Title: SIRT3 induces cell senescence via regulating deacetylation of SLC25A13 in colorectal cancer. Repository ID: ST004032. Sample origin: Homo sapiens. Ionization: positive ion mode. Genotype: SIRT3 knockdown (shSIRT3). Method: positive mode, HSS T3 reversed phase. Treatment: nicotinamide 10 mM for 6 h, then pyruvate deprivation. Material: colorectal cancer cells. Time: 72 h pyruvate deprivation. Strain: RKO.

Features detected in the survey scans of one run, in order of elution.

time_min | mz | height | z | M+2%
1.41 | 412.0334 | 1.5e6 | - | -
1.41 | 222.0337 | 1.3e6 | - | -
1.41 | 302.0360 | 6.7e5 | - | -
1.41 | 190.9707 | 5.9e5 | - | -
1.41 | 119.0850 | 4.5e5 | - | -
1.41 | 82.0735 | 4.0e5 | - | -
1.41 | 148.0386 | 3.1e5 | - | -
1.42 | 124.0389 | 5.2e6 | - | -
1.42 | 274.0903 | 4.1e6 | - | -
1.42 | 140.0812 | 3.9e6 | - | -
1.42 | 186.0752 | 3.6e6 | - | -
1.42 | 83.0606 | 3.4e6 | - | -
1.42 | 447.0653 | 3.3e6 | - | -
1.42 | 138.0543 | 3.1e6 | - | -
1.42 | 205.0808 | 3.0e6 | - | -
1.42 | 97.0284 | 2.9e6 | - | -
1.42 | 200.0519 | 2.4e6 | - | -
1.42 | 266.1077 | 2.0e6 | - | -
1.42 | 98.0601 | 1.8e6 | - | -
1.42 | 96.0444 | 1.7e6 | - | -
1.42 | 302.0830 | 1.5e6 | - | -
1.42 | 81.0450 | 1.4e6 | - | -
1.42 | 192.0857 | 1.1e6 | - | -
1.42 | 150.9970 | 1.0e6 | - | -
1.42 | 174.0752 | 9.0e5 | - | -
1.44 | 338.0998 | 4.8e6 | - | -
1.44 | 369.0050 | 4.8e6 | - | -
1.44 | 217.0672 | 4.0e6 | - | -
1.44 | 160.0337 | 3.6e6 | - | -
1.44 | 170.0318 | 3.6e6 | - | -
1.44 | 386.0450 | 3.5e6 | - | -
1.44 | 176.0398 | 3.2e6 | - | -
1.44 | 96.8408 | 2.8e6 | - | -
1.44 | 368.0210 | 2.4e6 | - | -
1.44 | 269.0729 | 2.4e6 | - | -
1.44 | 370.0497 | 2.4e6 | - | -
1.44 | 426.9885 | 2.3e6 | - | -
1.44 | 668.0235 | 2.2e6 | - | -
1.44 | 348.0269 | 1.7e6 | - | -
1.44 | 128.0701 | 1.7e6 | - | -
1.44 | 141.0651 | 1.7e6 | - | -
1.44 | 137.0452 | 1.5e6 | - | -
1.44 | 772.0074 | 1.4e6 | - | -
1.44 | 793.9892 | 1.3e6 | - | -
1.44 | 282.0471 | 1.0e6 | - | -
1.44 | 124.0582 | 8.6e5 | - | -
1.44 | 142.0493 | 7.0e5 | - | -
1.44 | 603.0198 | 6.6e5 | - | -
1.45 | 162.0753 | 4.3e6 | - | -
1.45 | 127.0151 | 4.1e6 | - | -
1.45 | 148.9968 | 3.5e6 | - | -
1.45 | 170.9785 | 2.2e6 | - | -
1.45 | 731.9889 | 1.9e6 | - | -
1.45 | 189.1224 | 1.5e6 | - | -
1.45 | 371.0342 | 1.0e6 | - | -
1.45 | 184.0572 | 8.7e5 | - | -
1.45 | 158.1168 | 8.4e5 | - | -
1.47 | 200.9737 | 4.3e6 | - | -
1.47 | 258.9319 | 2.9e6 | - | -
1.47 | 320.9317 | 1.2e6 | - | -
1.47 | 298.9500 | 1.0e6 | - | -
1.47 | 216.9476 | 8.1e5 | - | -
1.47 | 260.9290 | 8.0e5 | - | -
1.47 | 318.8873 | 6.2e5 | - | -
1.47 | 378.8900 | 5.7e5 | - | -
1.47 | 393.0161 | 5.3e5 | - | -
1.47 | 131.0099 | 3.2e5 | - | -
1.48 | 206.8929 | 2.8e6 | - | -
1.48 | 101.0032 | 2.7e6 | - | -
1.48 | 146.1645 | 2.2e6 | - | -
1.48 | 112.9997 | 2.0e6 | - | -
1.48 | 216.9217 | 1.7e6 | - | -
1.48 | 223.0331 | 1.4e6 | - | -
1.48 | 316.8902 | 1.2e6 | - | -
1.48 | 456.7177 | 1.0e6 | - | -
1.48 | 148.9346 | 9.1e5 | - | -
1.48 | 222.8667 | 8.6e5 | - | -
1.48 | 194.9657 | 8.4e5 | - | -
1.48 | 211.0678 | 7.8e5 | - | -
1.48 | 218.9187 | 5.8e5 | - | -
1.48 | 472.6917 | 5.6e5 | - | -
1.48 | 400.7564 | 5.0e5 | - | -
1.48 | 129.1382 | 4.0e5 | - | -
1.49 | 138.9058 | 5.2e6 | - | -
1.49 | 140.0676 | 4.7e6 | - | -
1.49 | 96.9218 | 3.9e6 | - | -
1.49 | 140.9028 | 3.5e6 | - | -
1.49 | 162.0494 | 3.4e6 | - | -
1.49 | 258.8165 | 3.4e6 | - | -
1.49 | 314.7776 | 3.0e6 | - | -
1.49 | 196.8642 | 2.7e6 | - | -
1.49 | 198.8612 | 2.6e6 | - | -
1.49 | 280.8457 | 2.6e6 | - | -
1.49 | 372.7360 | 2.1e6 | - | -
1.49 | 272.7932 | 2.0e6 | - | -
1.49 | 374.7331 | 1.9e6 | - | -
1.49 | 208.8899 | 1.8e6 | - | -
1.49 | 202.1792 | 1.8e6 | - | -
1.49 | 432.6914 | 1.7e6 | - | -
1.49 | 430.6943 | 1.7e6 | - | -
1.49 | 270.7962 | 1.6e6 | - | -
1.49 | 338.8041 | 1.3e6 | - | -
1.49 | 220.0077 | 1.3e6 | - | -
1.49 | 274.7903 | 1.2e6 | - | -
1.49 | 490.6496 | 1.1e6 | - | -
1.49 | 296.8195 | 9.2e5 | - | -
1.49 | 201.0513 | 9.0e5 | - | -
1.49 | 112.8955 | 8.7e5 | - | -
1.49 | 388.7098 | 8.6e5 | - | -
1.49 | 396.7623 | 8.2e5 | - | -
1.49 | 332.7486 | 8.1e5 | - | -
1.49 | 428.6974 | 8.0e5 | - | -
1.49 | 434.6884 | 8.0e5 | - | -
1.49 | 514.6762 | 7.4e5 | - | -
1.49 | 376.7775 | 7.3e5 | - | -
1.49 | 241.1534 | 7.2e5 | - | -
1.49 | 448.6655 | 7.2e5 | - | -
1.49 | 446.6681 | 7.2e5 | - | -
1.49 | 284.8873 | 7.1e5 | - | -
1.49 | 175.0567 | 7.0e5 | - | -
1.49 | 142.8999 | 6.7e5 | - | -
1.49 | 324.8064 | 6.5e5 | - | -
1.49 | 212.8380 | 6.4e5 | - | -
1.49 | 506.6236 | 6.1e5 | - | -
1.49 | 268.8927 | 6.0e5 | - | -
1.49 | 154.8797 | 5.9e5 | - | -
1.49 | 274.8377 | 5.8e5 | - | -
1.49 | 450.6619 | 5.6e5 | - | -
1.49 | 224.8638 | 5.5e5 | - | -
1.49 | 298.8167 | 5.3e5 | - | -
1.49 | 604.5681 | 5.2e5 | - | -
1.49 | 504.6264 | 5.1e5 | - | -
1.49 | 606.5656 | 5.0e5 | - | -
1.49 | 574.6311 | 5.0e5 | - | -
1.49 | 608.5628 | 5.0e5 | - | -
1.49 | 546.6107 | 4.9e5 | - | -
1.49 | 550.6048 | 4.8e5 | - | -
1.49 | 436.7330 | 4.4e5 | - | -
1.49 | 105.0729 | 4.2e5 | - | -
1.49 | 169.0940 | 4.0e5 | - | -
1.49 | 474.6887 | 3.9e5 | - | -
1.49 | 572.6341 | 3.9e5 | - | -
1.49 | 392.7041 | 3.9e5 | - | -
1.49 | 622.5394 | 3.8e5 | - | -
1.49 | 334.7932 | 3.6e5 | - | -
1.49 | 240.8585 | 3.4e5 | - | -
1.49 | 518.7177 | 3.4e5 | - | -
1.49 | 90.9768 | 3.3e5 | - | -
1.49 | 156.9630 | 3.3e5 | - | -
1.51 | 180.9030 | 3.2e6 | - | -
1.51 | 312.7806 | 1.9e6 | - | -
1.51 | 316.7747 | 1.9e6 | - | -
1.51 | 340.8012 | 1.3e6 | - | -
1.51 | 370.7391 | 1.2e6 | - | -
1.51 | 330.7515 | 1.2e6 | - | -
1.51 | 398.7593 | 1.0e6 | - | -
1.51 | 318.8193 | 9.6e5 | - | -
1.51 | 316.8222 | 9.5e5 | - | -
1.51 | 488.6525 | 9.1e5 | - | -
1.51 | 376.7302 | 9.1e5 | - | -
1.51 | 390.7068 | 8.6e5 | - | -
1.51 | 260.8135 | 8.5e5 | - | -
1.51 | 434.7357 | 8.4e5 | - | -
1.51 | 492.6466 | 7.5e5 | - | -
1.51 | 318.7718 | 7.4e5 | - | -
1.51 | 458.7147 | 6.7e5 | - | -
1.51 | 328.7545 | 6.3e5 | - | -
1.51 | 214.8350 | 6.1e5 | - | -
1.51 | 548.6077 | 6.0e5 | - | -
1.51 | 454.7205 | 5.7e5 | - | -
1.51 | 354.7777 | 5.5e5 | - | -
1.51 | 356.7748 | 5.4e5 | - | -
1.51 | 414.7331 | 5.1e5 | - | -
1.51 | 516.6729 | 5.1e5 | - | -
1.51 | 156.8769 | 5.0e5 | - | -
1.51 | 342.7980 | 4.9e5 | - | -
1.51 | 386.7127 | 4.8e5 | - | -
1.51 | 520.0972 | 4.3e5 | - | -
1.51 | 276.8350 | 4.2e5 | - | -
1.51 | 486.6556 | 4.2e5 | - | -
1.51 | 512.6793 | 4.2e5 | - | -
1.51 | 400.8038 | 3.9e5 | - | -
1.51 | 624.5368 | 3.7e5 | - | -
1.51 | 217.0461 | 3.2e5 | - | -
1.51 | 458.7619 | 3.1e5 | - | -
1.51 | 189.1589 | 3.1e5 | - | -
1.52 | 185.0411 | 4.2e5 | - | -
1.52 | 269.0383 | 3.9e5 | - | -
1.52 | 332.7961 | 3.7e5 | - | -
1.52 | 508.6209 | 3.5e5 | - | -
1.52 | 372.9029 | 3.3e5 | - | -
1.54 | 146.0264 | 3.2e6 | - | -
1.54 | 679.1012 | 3.1e6 | 1 | 10
1.54 | 156.0761 | 3.0e6 | - | -
1.54 | 701.0829 | 1.3e6 | 1 | -
1.54 | 235.9952 | 1.3e6 | - | -
1.54 | 252.9447 | 1.2e6 | - | -
1.54 | 233.1120 | 8.9e5 | - | -
1.54 | 723.0650 | 7.9e5 | - | -
1.54 | 110.0711 | 7.2e5 | - | -
1.54 | 219.0255 | 6.9e5 | - | -
1.54 | 310.9030 | 6.3e5 | - | -
1.54 | 234.0960 | 3.9e5 | - | -
1.54 | 484.1138 | 3.6e5 | - | -
1.55 | 214.0133 | 3.8e6 | - | -
1.55 | 208.9811 | 3.2e6 | - | -
1.55 | 230.9630 | 2.3e6 | - | -
1.55 | 799.0593 | 6.7e5 | - | -
1.55 | 309.2018 | 6.5e5 | - | -
1.55 | 433.0069 | 6.2e5 | - | -
1.55 | 185.0314 | 5.6e5 | - | -
1.55 | 176.9915 | 5.0e5 | - | -
1.57 | 657.1195 | 4.3e6 | 1 | 9
1.57 | 308.0807 | 3.4e6 | 2 | -
1.57 | 489.9518 | 9.2e5 | - | -
1.57 | 150.0131 | 5.2e5 | - | -
1.57 | 182.0415 | 4.5e5 | - | -
1.57 | 285.9156 | 4.3e5 | - | -
1.57 | 350.9212 | 3.7e5 | - | -
1.57 | 378.8219 | 3.3e5 | - | -
1.58 | 192.0098 | 6.5e5 | - | -
1.58 | 491.9486 | 5.4e5 | - | -
1.58 | 128.0314 | 4.6e5 | - | -
1.58 | 194.1015 | 3.1e5 | - | -
1.59 | 346.0455 | 2.4e6 | 1 | -
1.59 | 433.9902 | 7.6e5 | - | -
1.59 | 156.0259 | 7.6e5 | - | -
1.59 | 280.0904 | 6.0e5 | - | -
1.59 | 447.9670 | 4.0e5 | - | -
1.59 | 549.9073 | 3.8e5 | - | -
1.59 | 177.0238 | 3.8e5 | - | -
1.59 | 148.0032 | 3.8e5 | - | -
1.59 | 344.8426 | 3.4e5 | - | -
1.59 | 259.1121 | 3.1e5 | - | -
1.61 | 493.9932 | 1.9e6 | - | -
1.61 | 431.9933 | 1.8e6 | - | -
1.61 | 368.0272 | 1.2e6 | - | -
1.61 | 164.0075 | 1.1e6 | - | -
1.61 | 390.0085 | 9.9e5 | - | -
1.61 | 551.9515 | 7.2e5 | - | -
1.61 | 169.9850 | 6.1e5 | - | -
1.61 | 238.0438 | 5.1e5 | - | -
1.61 | 382.0270 | 3.7e5 | - | -
1.61 | 305.9474 | 3.3e5 | - | -
1.62 | 142.0469 | 1.6e6 | - | -
1.62 | 87.0806 | 1.3e6 | - | -
1.62 | 591.9693 | 7.8e5 | - | -
1.62 | 172.9762 | 4.7e5 | - | -
1.62 | 609.9090 | 3.2e5 | - | -
1.62 | 777.0766 | 3.2e5 | - | -
1.64 | 102.0549 | 3.9e6 | - | -
1.64 | 134.0442 | 1.6e6 | - | -
1.64 | 333.9631 | 7.3e5 | - | -
1.64 | 613.9511 | 6.5e5 | - | -
1.64 | 203.2221 | 4.3e5 | - | -
1.64 | 190.9706 | 4.3e5 | - | -
1.64 | 487.9851 | 4.0e5 | - | -
1.64 | 322.8607 | 3.9e5 | - | -
1.64 | 509.9675 | 3.6e5 | - | -
1.64 | 283.9867 | 3.3e5 | - | -
1.65 | 472.0115 | 2.0e6 | - | -
1.65 | 143.0332 | 1.9e6 | - | -
1.65 | 142.0258 | 1.1e6 | - | -
1.65 | 360.0450 | 9.5e5 | - | -
1.65 | 404.8452 | 4.5e5 | - | -
1.65 | 76.0218 | 3.2e5 | - | -
1.65 | 148.0791 | 3.1e5 | - | -
1.67 | 450.0295 | 2.4e6 | - | -
1.67 | 127.0150 | 9.9e5 | - | -
1.67 | 289.9997 | 7.4e5 | - | -
1.67 | 569.9876 | 4.4e5 | - | -
1.67 | 409.9577 | 3.7e5 | - | -
1.67 | 399.1423 | 3.5e5 | - | -
1.68 | 262.9055 | 3.7e6 | - | -
1.68 | 112.0390 | 6.0e5 | - | -
1.68 | 100.9884 | 5.1e5 | - | -
1.68 | 124.9371 | 4.3e5 | - | -
1.70 | 119.0852 | 5.1e5 | - | -
1.70 | 196.9601 | 4.3e5 | - | -
1.71 | 240.9236 | 9.6e5 | - | -
1.71 | 404.0228 | 3.8e5 | - | -
1.71 | 502.8218 | 3.6e5 | - | -
1.71 | 451.0324 | 3.5e5 | - | -
1.71 | 357.0539 | 3.2e5 | - | -
1.71 | 335.0717 | 3.2e5 | - | -
1.72 | 382.8636 | 1.4e6 | - | -
1.72 | 338.0632 | 8.0e5 | - | -
1.74 | 135.0799 | 5.0e5 | - | -
1.74 | 242.1122 | 3.8e5 | - | -
1.74 | 132.0714 | 3.6e5 | - | -
1.75 | 173.0201 | 1.4e6 | - | -
1.75 | 116.9945 | 6.0e5 | - | -
1.75 | 168.0760 | 3.4e5 | - | -
1.77 | 211.2046 | 3.2e5 | - | -
1.78 | 132.0815 | 3.9e5 | - | -
1.80 | 129.0541 | 1.2e6 | - | -
1.80 | 140.9940 | 4.8e5 | - | -
1.81 | 102.0549 | 4.1e6 | 1 | -
1.81 | 178.9918 | 3.5e6 | - | -
1.81 | 147.0757 | 2.9e6 | - | -
1.81 | 283.1246 | 2.5e6 | - | -
1.81 | 113.0594 | 7.9e5 | - | -
1.81 | 298.9499 | 7.0e5 | - | -
1.81 | 263.1448 | 6.6e5 | - | -
1.81 | 81.0338 | 6.4e5 | - | -
1.81 | 93.0700 | 5.3e5 | - | -
1.81 | 171.1008 | 3.6e5 | - | -
1.81 | 139.0859 | 3.4e5 | - | -
1.83 | 143.0332 | 2.4e6 | - | -
1.83 | 267.1184 | 1.5e6 | - | -
1.83 | 310.1112 | 8.4e5 | - | -
1.83 | 348.0424 | 3.2e5 | - | -
1.83 | 292.1010 | 3.1e5 | - | -
1.84 | 82.0654 | 7.8e5 | - | -
1.84 | 368.0207 | 5.7e5 | - | -
1.84 | 141.0903 | 4.3e5 | - | -
1.84 | 280.1013 | 3.4e5 | - | -
1.84 | 159.0645 | 3.1e5 | - | -
1.86 | 346.0378 | 3.4e6 | - | -
1.86 | 102.0913 | 3.1e6 | - | -
1.86 | 335.0620 | 8.8e5 | - | -
1.86 | 254.9739 | 8.5e5 | - | -
1.86 | 293.9957 | 4.8e5 | - | -
1.86 | 637.1528 | 4.3e5 | - | -
1.86 | 465.9980 | 4.2e5 | - | -
1.86 | 431.0704 | 3.1e5 | - | -
1.87 | 143.0332 | 2.4e6 | - | -
1.87 | 124.0389 | 1.8e6 | - | -
1.87 | 196.0196 | 7.9e5 | - | -
1.87 | 251.0682 | 6.5e5 | - | -
1.87 | 274.0906 | 3.8e5 | - | -
1.87 | 192.9743 | 3.1e5 | - | -
1.87 | 123.1165 | 3.1e5 | - | -
1.90 | 81.0702 | 5.2e6 | - | -
1.90 | 118.0812 | 5.4e5 | - | -
1.90 | 249.1068 | 4.7e5 | - | -
1.90 | 384.9649 | 3.2e5 | - | -
1.90 | 149.9397 | 3.1e5 | - | -
1.90 | 124.0753 | 3.1e5 | - | -
1.91 | 341.0015 | 9.5e5 | - | -
1.91 | 148.0962 | 5.9e5 | - | -
1.91 | 139.1111 | 5.8e5 | - | -
1.91 | 520.0970 | 4.8e5 | - | -
1.91 | 615.1720 | 4.4e5 | - | -
1.91 | 445.1175 | 3.4e5 | - | -
1.93 | 140.0675 | 1.6e6 | - | -
1.93 | 135.0023 | 1.6e6 | - | -
1.93 | 362.9832 | 1.3e6 | - | -
1.93 | 322.9910 | 1.1e6 | - | -
1.93 | 269.1341 | 8.0e5 | - | -
1.93 | 364.0630 | 7.8e5 | - | -
1.93 | 341.0600 | 7.4e5 | - | -
1.94 | 336.0460 | 2.9e6 | 1 | -
1.94 | 188.0343 | 1.2e6 | - | -
1.94 | 358.0280 | 5.6e5 | - | -
1.94 | 229.1171 | 4.7e5 | - | -
1.96 | 149.0260 | 7.1e5 | - | -
1.96 | 245.1119 | 4.8e5 | - | -
1.97 | 102.0549 | 4.4e6 | - | -
1.97 | 124.0389 | 2.3e6 | - | -
1.97 | 194.0473 | 1.4e6 | - | -
1.97 | 176.0368 | 5.7e5 | - | -
1.97 | 119.0852 | 5.6e5 | - | -
1.97 | 167.0558 | 5.0e5 | - | -
1.97 | 82.0735 | 4.7e5 | - | -
1.97 | 125.0593 | 4.3e5 | - | -
1.97 | 143.0808 | 4.2e5 | - | -
1.97 | 151.1111 | 3.3e5 | - | -
1.97 | 157.0853 | 3.3e5 | - | -
1.99 | 90.0551 | 4.8e6 | - | -
1.99 | 162.0753 | 4.7e6 | - | -
1.99 | 86.0602 | 2.5e6 | - | -
1.99 | 110.0599 | 2.4e6 | - | -
1.99 | 99.0441 | 2.4e6 | - | -
1.99 | 87.0442 | 2.3e6 | - | -
1.99 | 113.0595 | 9.4e5 | - | -
1.99 | 80.0249 | 4.6e5 | - | -
1.99 | 239.1477 | 3.8e5 | - | -
1.99 | 155.0696 | 3.8e5 | - | -
1.99 | 271.2253 | 3.7e5 | - | -
1.99 | 256.2621 | 3.4e5 | - | -
1.99 | 269.2096 | 3.2e5 | - | -
1.99 | 116.0421 | 3.1e5 | - | -
1.99 | 140.0336 | 3.1e5 | - | -
2.00 | 102.0913 | 4.2e6 | - | -
2.00 | 101.0032 | 2.5e6 | - | -
2.00 | 228.0619 | 5.8e5 | - | -
2.01 | 100.0393 | 1.2e6 | - | -
2.01 | 630.0671 | 8.9e5 | - | -
2.01 | 366.0945 | 4.7e5 | - | -
2.01 | 652.0484 | 3.9e5 | - | -
2.01 | 88.0217 | 3.5e5 | - | -
2.01 | 101.0345 | 3.4e5 | - | -
2.01 | 609.0882 | 3.4e5 | - | -
2.01 | 155.0808 | 3.1e5 | - | -
2.03 | 102.0549 | 4.6e6 | - | -
2.03 | 143.0332 | 3.1e6 | - | -
2.03 | 126.0545 | 2.1e6 | - | -
2.03 | 191.0476 | 1.8e6 | - | -
2.03 | 214.0133 | 7.4e5 | - | -
